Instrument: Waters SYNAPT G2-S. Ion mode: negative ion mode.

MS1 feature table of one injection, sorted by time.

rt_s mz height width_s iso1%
232 403.120 5.1e2 48 -
232 164.927 3.5e2 25 -
232 235.097 3.4e2 48 -
232 132.868 2.5e2 56 -
235 245.138 8.3e2 33 -
235 549.115 7.8e2 16 -
235 261.007 7.2e2 20 -
235 289.164 7.1e2 12 -
235 297.097 5.2e2 23 -
235 441.175 4.6e2 32 -
235 305.099 4.1e2 48 -
235 311.147 3.9e2 25 -
235 291.089 3.7e2 36 -
235 387.169 3.0e2 40 -
235 467.118 2.7e2 36 -
235 223.097 2.6e2 60 -
235 446.213 2.2e2 36 -
240 377.143 9.1e2 25 -
240 316.121 6.4e2 36 -
240 281.103 6.1e2 28 -
240 461.201 3.1e2 60 -
240 111.009 2.3e2 56 -
244 479.116 9.2e2 20 -
244 405.175 9.0e2 28 -
244 495.109 7.3e2 16 -
244 227.129 7.3e2 28 -
244 453.142 5.0e2 36 -
244 261.075 4.6e2 76 -
244 163.040 3.6e2 20 -
248 540.210 6.9e2 23 -
248 271.029 6.1e2 12 -
248 441.142 5.9e2 23 -
248 227.002 4.6e2 20 -
248 275.091 4.1e2 48 -
248 374.145 3.9e2 20 -
248 407.133 2.6e2 63 -
248 191.020 2.5e2 32 -
248 149.908 1.9e2 32 -
252 180.973 8.5e2 32 -
252 397.114 8.0e2 25 -
252 343.103 7.0e2 15 -
252 197.118 4.2e2 23 -
252 121.029 3.2e2 36 -
252 102.957 3.1e2 76 -
252 452.921 2.2e2 20 -
256 179.071 6.1e2 20 -
256 247.154 4.8e2 20 -
256 287.058 3.9e2 56 -
256 318.137 3.6e2 23 -
256 495.219 3.0e2 16 -
260 539.249 6.5e2 23 -
260 233.046 3.0e2 32 -
260 143.936 2.0e2 33 -
263 316.948 6.4e2 36 -
268 431.191 8.0e2 51 -
268 225.113 5.9e2 33 -
268 190.928 3.4e2 76 -
268 114.989 2.5e2 137 -
272 385.168 7.8e2 32 -
272 146.939 3.3e2 68 -
272 206.973 3.1e2 61 -
276 185.119 6.9e2 45 -
276 253.105 1.5e2 44 -
280 453.175 6.6e2 25 -
280 249.111 4.9e2 32 -
280 269.175 4.4e2 51 -
280 443.151 3.2e2 49 -
285 157.014 4.8e2 20 -
285 616.279 3.0e2 25 -
285 289.109 2.4e2 36 -
288 493.208 7.4e2 23 -
288 273.171 7.1e2 25 -
288 395.096 6.0e2 20 -
288 217.050 5.6e2 12 -
288 179.056 2.7e2 64 -
291 242.944 7.9e2 23 -
291 254.926 2.4e2 68 -
296 399.130 9.8e2 16 -
296 384.937 4.3e2 25 -
296 289.884 3.9e2 89 -
300 617.107 7.6e2 25 -
300 183.103 6.2e2 21 -
300 291.124 2.7e2 20 -
300 135.046 1.9e2 40 -
304 310.930 3.7e2 84 -
304 317.880 3.0e2 89 -
304 238.931 2.1e2 68 -
308 101.941 7.7e2 181 -
308 158.979 2.7e2 109 -
308 132.868 2.7e2 33 -
313 389.146 8.0e2 12 -
313 447.187 4.3e2 48 -
313 102.957 3.4e2 52 -
313 194.905 2.4e2 101 -
313 243.879 2.4e2 99 -
313 226.965 1.5e2 33 -
316 703.051 8.4e2 20 -
316 205.088 3.2e2 36 -
316 207.931 2.7e2 53 -
316 262.112 2.7e2 40 -
319 195.913 6.3e2 68 -
319 151.924 5.9e2 161 -
319 413.218 5.2e2 31 -
319 378.918 4.5e2 104 -
319 445.170 3.5e2 36 -
319 165.042 1.7e2 36 -
324 316.947 1.0e3 24 -
324 146.961 7.6e2 91 -
324 403.161 5.2e2 16 -
324 186.929 4.4e2 76 -
324 102.971 2.2e2 33 -
328 242.942 7.5e2 56 -
328 452.922 2.9e2 40 -
328 178.949 2.0e2 21 -
328 326.905 2.0e2 31 -
332 427.158 6.6e2 23 -
332 289.066 6.4e2 20 -
332 261.077 4.2e2 21 -
332 304.914 3.7e2 64 -
336 384.934 5.2e2 41 -
336 164.928 3.3e2 64 -
336 254.916 3.3e2 56 -
336 134.866 2.8e2 148 -
336 397.859 2.2e2 51 -
341 433.201 3.7e2 25 -
344 209.080 6.5e2 20 -
344 179.071 3.5e2 25 -
347 397.148 2.7e2 33 -
352 284.151 4.4e2 33 -
352 341.159 2.7e2 61 -
356 369.065 9.9e2 25 -
356 287.149 8.1e2 43 -
356 445.167 7.2e2 21 -
356 402.148 4.9e2 16 -
356 275.090 4.0e2 25 -
356 349.149 3.2e2 25 -
360 471.183 6.6e2 35 -
360 259.155 3.9e2 32 -
364 229.144 5.6e2 68 -
364 303.085 5.4e2 37 -
364 363.201 3.8e2 35 -
369 359.135 7.8e2 37 -
369 577.223 6.4e2 37 -
369 479.151 5.6e2 53 -
372 285.170 7.7e2 25 -
372 315.180 6.7e2 60 -
372 261.076 6.5e2 24 -
372 423.165 5.2e2 49 -
372 391.160 4.3e2 45 -
372 515.185 2.7e2 33 -
376 245.081 8.6e2 25 -
376 459.186 3.6e2 37 -
381 215.038 8.4e2 20 -
381 473.201 5.7e2 70 -
381 299.186 5.5e2 69 -
381 493.170 5.0e2 25 -
384 503.248 8.8e2 37 -
384 257.138 8.7e2 17 -
384 535.311 7.0e2 28 -
384 297.171 5.9e2 62 -
384 221.081 5.0e2 29 -
389 415.233 8.7e2 70 -
389 513.266 7.8e2 37 -
389 469.170 7.6e2 37 -
389 267.160 4.7e2 37 -
392 475.181 7.9e2 32 -
392 463.253 7.8e2 24 -
392 325.165 7.1e2 24 -
392 417.175 6.3e2 44 -
392 279.123 5.8e2 29 -
392 465.210 5.4e2 57 -
397 471.222 6.4e2 65 -
397 461.182 5.2e2 32 -
401 401.180 7.9e2 37 -
401 255.159 7.6e2 36 -
401 209.118 6.1e2 44 -
401 485.238 5.5e2 69 -
401 481.166 4.7e2 20 -
401 325.201 4.1e2 48 -
401 447.258 3.2e2 24 -
404 475.251 2.6e2 40 -
409 496.156 7.3e2 37 -
409 469.243 6.9e2 45 -
409 453.211 6.8e2 21 -
409 353.199 6.6e2 28 -
409 211.133 6.3e2 53 -
409 403.231 5.1e2 32 -
409 473.272 3.6e2 41 -
409 213.014 3.3e2 25 -
409 465.177 3.3e2 45 -
413 330.138 5.8e2 20 -
413 553.261 5.0e2 57 -
413 339.181 4.2e2 37 -
413 321.167 3.9e2 48 -
413 441.245 3.4e2 45 -
417 466.252 9.9e2 48 -
417 513.233 6.3e2 28 -
417 501.268 4.8e2 45 -
417 427.232 3.6e2 28 -
417 449.217 3.1e2 28 -
421 493.244 9.0e2 17 51
421 442.215 6.2e2 25 -
421 499.252 5.4e2 37 -
426 232.059 9.0e2 28 -
426 625.355 5.5e2 28 -
426 507.182 4.3e2 37 -
429 241.144 9.1e2 33 -
429 277.143 7.5e2 43 -
429 417.247 4.5e2 37 -
429 519.317 4.2e2 44 -
429 429.246 4.0e2 45 -
429 443.261 4.0e2 33 -
429 313.201 3.6e2 25 -
429 479.263 3.3e2 43 -
429 432.230 2.9e2 33 -
429 275.126 2.5e2 35 -
433 433.243 5.8e2 20 -
433 539.281 4.3e2 41 -
433 445.277 3.6e2 28 -
433 431.263 3.2e2 36 -
437 469.242 9.6e2 16 -
437 238.077 8.0e2 40 -
437 517.298 7.8e2 37 -
437 369.190 6.5e2 25 -
437 503.320 5.2e2 16 -
437 457.240 4.1e2 35 -
437 279.159 3.5e2 73 -
437 327.217 2.7e2 32 -
441 183.102 9.8e2 16 -
441 245.067 8.7e2 40 -
441 467.225 8.3e2 28 -
441 328.158 5.6e2 21 -
441 347.207 5.3e2 28 -
446 255.160 7.5e2 28 -
446 165.041 2.3e2 23 -
449 471.258 8.2e2 28 -
449 489.210 7.8e2 28 -
449 393.191 7.6e2 16 -
449 457.279 4.6e2 36 -
449 459.258 4.5e2 20 -
449 242.943 3.6e2 73 -
449 307.154 2.7e2 48 -
449 446.239 2.2e2 32 -
454 371.207 7.1e2 20 -
454 483.294 3.0e2 32 -
454 468.898 2.6e2 31 -
454 281.618 1.7e2 28 -
454 377.194 1.5e2 23 -
457 481.279 3.4e2 52 -
461 257.176 7.2e2 12 -
461 373.186 7.1e2 15 -
461 469.279 5.8e2 48 -
461 473.276 5.1e2 25 -
461 425.254 4.4e2 16 -
461 373.223 3.4e2 25 -
461 361.225 3.4e2 15 -
461 351.165 3.3e2 33 -
461 471.294 3.1e2 25 -
461 459.296 2.1e2 20 -
465 335.188 5.3e2 15 -
465 238.932 3.6e2 28 -
465 213.017 2.5e2 31 -
465 104.954 2.3e2 40 -
465 225.058 2.1e2 28 -
465 353.200 1.8e2 20 -
469 224.564 7.9e2 28 -
469 399.201 7.3e2 12 -
469 134.061 2.2e2 89 -
469 201.150 1.4e2 25 -
474 393.171 9.1e2 31 -
474 725.395 5.1e2 21 -
474 190.930 4.7e2 25 -
474 323.187 4.0e2 81 -
474 183.012 3.5e2 25 -
474 146.963 2.9e2 31 -
474 289.119 2.5e2 28 -
477 268.870 2.8e2 25 -
485 485.276 6.5e2 23 -
485 279.613 4.4e2 64 -
485 231.931 4.0e2 100 -
485 328.182 3.3e2 36 -
485 195.906 1.7e2 28 -
485 604.868 1.7e2 28 -
485 191.919 1.7e2 40 -
489 240.910 2.9e2 76 -
489 289.618 2.7e2 52 -
489 330.897 1.6e2 28 -
493 579.337 5.5e2 24 -
493 286.118 5.1e2 13 -
493 187.941 4.5e2 100 -
493 354.828 1.9e2 76 -
493 194.924 1.7e2 79 -
493 562.807 1.5e2 28 -
493 121.029 1.4e2 40 -
497 337.204 3.9e2 23 -
497 118.934 2.2e2 28 -
502 267.143 2.4e2 40 -
502 494.821 2.2e2 44 -
505 192.928 4.9e2 109 -
505 327.191 3.7e2 16 -
505 333.135 1.9e2 31 -
505 182.897 1.8e2 31 -
510 321.208 3.8e2 52 -
513 174.864 3.3e2 43 -
513 183.012 1.8e2 23 -
517 114.934 7.6e2 155 -
517 395.245 4.2e2 28 -
521 266.151 4.6e2 80 -
525 311.168 9.6e2 92 26
525 309.174 6.2e2 36 -
525 313.239 4.6e2 68 -
525 250.840 2.3e2 60 -
525 101.942 1.9e2 61 -
529 371.243 6.4e2 28 -
529 489.275 5.8e2 36 -
529 243.195 5.3e2 20 -
529 546.829 1.2e2 25 -
533 283.109 3.8e2 36 -
533 398.884 3.4e2 80 -
538 295.227 2.3e2 28 -
538 129.937 2.1e2 33 -
541 102.949 6.9e2 101 -
541 305.084 6.3e2 15 -
541 146.923 3.8e2 117 -
541 330.900 3.6e2 84 -
541 298.156 2.1e2 20 -
545 264.160 8.4e2 16 -
545 328.903 6.8e2 61 -
549 396.890 6.0e2 120 -
549 474.283 4.6e2 40 -
549 279.162 3.5e2 61 -
549 620.844 1.5e2 25 -
553 399.182 9.6e2 13 -
553 338.859 2.2e2 28 -
558 309.148 6.1e2 21 -
558 150.915 4.5e2 104 -
558 766.769 2.7e2 89 -
561 269.211 7.8e2 17 -
561 180.900 4.4e2 23 -
561 285.242 4.1e2 20 -
561 421.225 3.3e2 33 -
561 157.931 2.8e2 104 -
561 462.877 2.7e2 96 -
561 246.038 2.3e2 52 -
561 232.830 2.2e2 28 -
561 284.803 2.0e2 28 -
566 407.185 6.6e2 45 -
566 494.817 5.4e2 32 -
566 294.829 5.0e2 104 -
566 283.226 3.6e2 37 -
566 412.864 3.5e2 73 -
566 260.916 3.4e2 116 -
566 792.691 3.3e2 33 -
566 353.198 2.3e2 56 -
569 258.916 8.8e2 60 -
569 146.938 8.2e2 93 -
569 562.807 6.0e2 68 -
569 698.782 5.2e2 48 -
569 187.007 5.0e2 43 -
569 195.905 4.9e2 28 -
569 308.918 4.6e2 12 -
569 401.914 2.3e2 28 -
569 294.182 2.0e2 32 -
569 386.861 1.9e2 28 -
573 377.272 8.7e2 72 34
573 118.927 6.5e2 37 -
573 478.846 6.3e2 33 -
573 546.835 3.9e2 68 -
573 332.844 3.9e2 61 -
573 477.196 3.7e2 32 -
573 176.895 3.4e2 32 -
573 778.657 3.3e2 40 -
573 840.700 3.2e2 36 -
573 322.824 3.2e2 33 -
573 213.038 3.1e2 28 -
573 452.756 2.9e2 43 -
573 138.910 2.7e2 33 -
573 500.833 2.2e2 25 -
573 400.831 1.7e2 36 -
578 199.850 7.6e2 28 -
578 256.846 5.4e2 52 -
578 280.898 5.3e2 76 -
578 183.014 5.2e2 37 -
578 177.903 4.9e2 68 -
578 184.916 4.2e2 88 -
578 275.885 3.8e2 35 -
578 348.815 2.9e2 40 -
578 656.882 2.8e2 37 -
578 814.772 2.7e2 20 -
578 187.942 2.5e2 53 -
578 384.860 1.8e2 37 -
578 434.191 1.6e2 17 -
581 410.860 9.3e2 52 -
581 426.832 8.2e2 84 -
581 510.792 7.3e2 76 -
581 494.819 7.2e2 52 -
581 239.836 6.2e2 68 -
581 298.156 5.8e2 76 -
581 100.926 4.3e2 76 -
581 662.740 4.1e2 48 -
